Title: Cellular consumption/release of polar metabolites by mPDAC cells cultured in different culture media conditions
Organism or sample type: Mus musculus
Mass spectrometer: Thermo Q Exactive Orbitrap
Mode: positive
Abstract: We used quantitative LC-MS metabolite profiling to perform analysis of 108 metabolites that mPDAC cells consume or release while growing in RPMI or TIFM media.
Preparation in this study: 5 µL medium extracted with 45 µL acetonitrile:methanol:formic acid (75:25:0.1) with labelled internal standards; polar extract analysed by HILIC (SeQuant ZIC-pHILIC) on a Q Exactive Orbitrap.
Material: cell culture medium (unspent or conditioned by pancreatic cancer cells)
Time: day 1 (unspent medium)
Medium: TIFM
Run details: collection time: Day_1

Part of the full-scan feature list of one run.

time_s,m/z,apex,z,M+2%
892,139.051,6.3e4,-,-
892,122.082,4.4e4,-,-
893,662.511,6.6e4,-,-
893,227.126,4.8e4,-,-
893,250.888,4.6e4,-,-
894,130.108,1.1e5,-,-
894,130.062,6.6e4,-,-
894,287.222,4.3e4,-,-
894,92.482,4.1e4,-,-
895,181.117,4.2e5,-,-
895,274.937,6.3e4,-,-
897,318.301,5.4e4,-,-
897,213.095,4.3e4,-,-
901,157.081,7.2e4,-,-
901,194.155,3.9e4,-,-
903,181.133,2.6e5,-,-
903,199.108,4.5e4,-,-
905,638.024,5.8e4,-,-
905,424.053,5.2e4,-,-
905,189.135,4.7e4,-,-
907,74.079,8.8e4,-,-
907,139.051,5.4e4,-,-
910,212.085,7.3e4,-,-
910,103.956,4.0e4,-,-
911,108.066,3.7e4,-,-
912,105.043,8.2e5,-,-
915,638.035,3.9e4,-,-
916,212.087,7.2e4,-,-
921,105.043,8.4e5,-,-
921,259.171,6.3e4,-,-
923,212.106,7.3e4,-,-
927,104.067,3.9e4,-,-
941,159.507,3.9e4,-,-
950,212.085,6.8e4,-,-
950,104.067,4.9e4,-,-
951,274.960,1.1e5,-,-
952,262.889,6.7e4,-,-
952,279.916,5.1e4,-,-
952,354.927,3.8e4,-,-
954,257.934,2.2e5,-,-
955,284.871,5.2e4,-,-
955,325.898,4.6e4,-,-
956,337.900,5.7e4,-,-
958,159.506,3.7e4,-,-
975,261.122,5.9e5,-,-
977,128.954,5.7e5,-,-
